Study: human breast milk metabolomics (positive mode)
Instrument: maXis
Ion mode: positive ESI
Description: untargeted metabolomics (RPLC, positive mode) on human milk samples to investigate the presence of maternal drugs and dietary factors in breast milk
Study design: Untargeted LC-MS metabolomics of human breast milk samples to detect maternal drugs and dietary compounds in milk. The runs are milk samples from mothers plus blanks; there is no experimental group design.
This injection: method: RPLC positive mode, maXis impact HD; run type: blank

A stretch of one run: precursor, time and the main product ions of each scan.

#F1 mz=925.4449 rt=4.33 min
msms <- data.frame(mz = c(84.0471, 144.0457, 227.1020, 339.1083, 461.3049, 669.2457, 672.8090, 710.8585, 739.3335, 762.7906, 804.3979, 821.4459, 922.0085, 923.0112),
  intensity = c(17, 15, 18, 16, 17, 16, 19, 17, 16, 16, 18, 16, 100, 28))

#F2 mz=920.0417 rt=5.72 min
msms <- data.frame(mz = c(101.0692, 115.0871, 120.0813, 226.1241, 244.1562, 445.2640, 448.2322, 488.2870, 511.2963, 574.7866, 575.3586, 591.3018, 608.9580, 624.3768),
  intensity = c(69, 71, 82, 100, 71, 70, 70, 74, 71, 67, 63, 66, 74, 63))

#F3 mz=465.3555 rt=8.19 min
msms <- data.frame(mz = c(89.0607, 90.0634, 135.0022, 169.9934, 171.1362, 173.0131, 178.0458, 192.0173, 256.2607, 281.9859, 309.0497, 353.2253, 440.8387, 465.3553),
  intensity = c(8, 8, 8, 9, 9, 8, 8, 8, 8, 8, 8, 13, 10, 100))

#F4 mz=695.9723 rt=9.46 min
msms <- data.frame(mz = c(62.9828, 87.0452, 99.0806, 117.0912, 148.9854, 158.1205, 203.1270, 233.1711, 308.8509, 417.2429, 477.2895, 647.4023, 675.4470, 689.4310),
  intensity = c(46, 95, 48, 56, 52, 44, 100, 84, 43, 93, 49, 73, 63, 52))

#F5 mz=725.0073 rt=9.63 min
msms <- data.frame(mz = c(87.0469, 108.0880, 117.0929, 177.0140, 184.8925, 203.1308, 218.0529, 220.9657, 233.1836, 252.8772, 365.1075, 417.2595, 591.3836, 649.4263),
  intensity = c(100, 18, 34, 18, 22, 73, 20, 19, 22, 18, 20, 19, 19, 21))

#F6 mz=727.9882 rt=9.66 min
msms <- data.frame(mz = c(88.0497, 117.0546, 132.9990, 182.9024, 242.8561, 289.0971, 306.1809, 359.2321, 365.1093, 417.2480, 475.2990, 704.4906, 705.4768, 727.9875),
  intensity = c(15, 13, 14, 15, 13, 13, 13, 14, 13, 13, 16, 18, 15, 100))

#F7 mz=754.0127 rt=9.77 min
msms <- data.frame(mz = c(87.0451, 117.0915, 151.0547, 175.1331, 200.1208, 203.1293, 233.1729, 261.1690, 284.8150, 319.2096, 341.1957, 359.2007, 476.2948, 515.3223),
  intensity = c(81, 56, 23, 49, 36, 100, 31, 28, 27, 33, 49, 23, 24, 23))

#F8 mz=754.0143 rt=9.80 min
msms <- data.frame(mz = c(87.0443, 99.0254, 107.9659, 115.0762, 117.0913, 181.0636, 184.8898, 203.1296, 261.1700, 319.2106, 341.1980, 365.0979, 399.2394, 417.2464),
  intensity = c(100, 16, 16, 26, 29, 16, 24, 38, 26, 17, 27, 27, 20, 16))

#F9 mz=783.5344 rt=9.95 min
msms <- data.frame(mz = c(87.0440, 146.0952, 200.1206, 203.1307, 228.9602, 233.1731, 261.1724, 319.2126, 341.1916, 399.2302, 475.2856, 707.4623, 762.5104, 763.0230),
  intensity = c(100, 35, 41, 50, 26, 26, 37, 26, 42, 29, 28, 26, 43, 41))

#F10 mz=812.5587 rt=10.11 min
msms <- data.frame(mz = c(87.0448, 88.0487, 145.0871, 200.1220, 203.1288, 229.1426, 233.1794, 255.1614, 261.1681, 343.7746, 475.2914, 649.4164, 707.4535, 791.5353),
  intensity = c(46, 26, 63, 44, 100, 36, 27, 29, 57, 27, 33, 26, 27, 30))

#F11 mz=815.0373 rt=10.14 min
msms <- data.frame(mz = c(87.0454, 117.0911, 200.1202, 203.1257, 229.1377, 287.1839, 319.2114, 341.2032, 476.8379, 533.3242, 591.3710, 771.6557, 793.5374, 815.0328),
  intensity = c(13, 7, 11, 11, 7, 6, 7, 7, 6, 8, 8, 6, 6, 100))

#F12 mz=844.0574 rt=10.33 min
msms <- data.frame(mz = c(87.0444, 123.1136, 139.0748, 200.1198, 203.1289, 341.1942, 349.1605, 591.3605, 593.3802, 619.5326, 766.5068, 823.5442, 841.2079, 844.0565),
  intensity = c(31, 18, 18, 18, 38, 21, 16, 20, 17, 20, 19, 21, 16, 100))
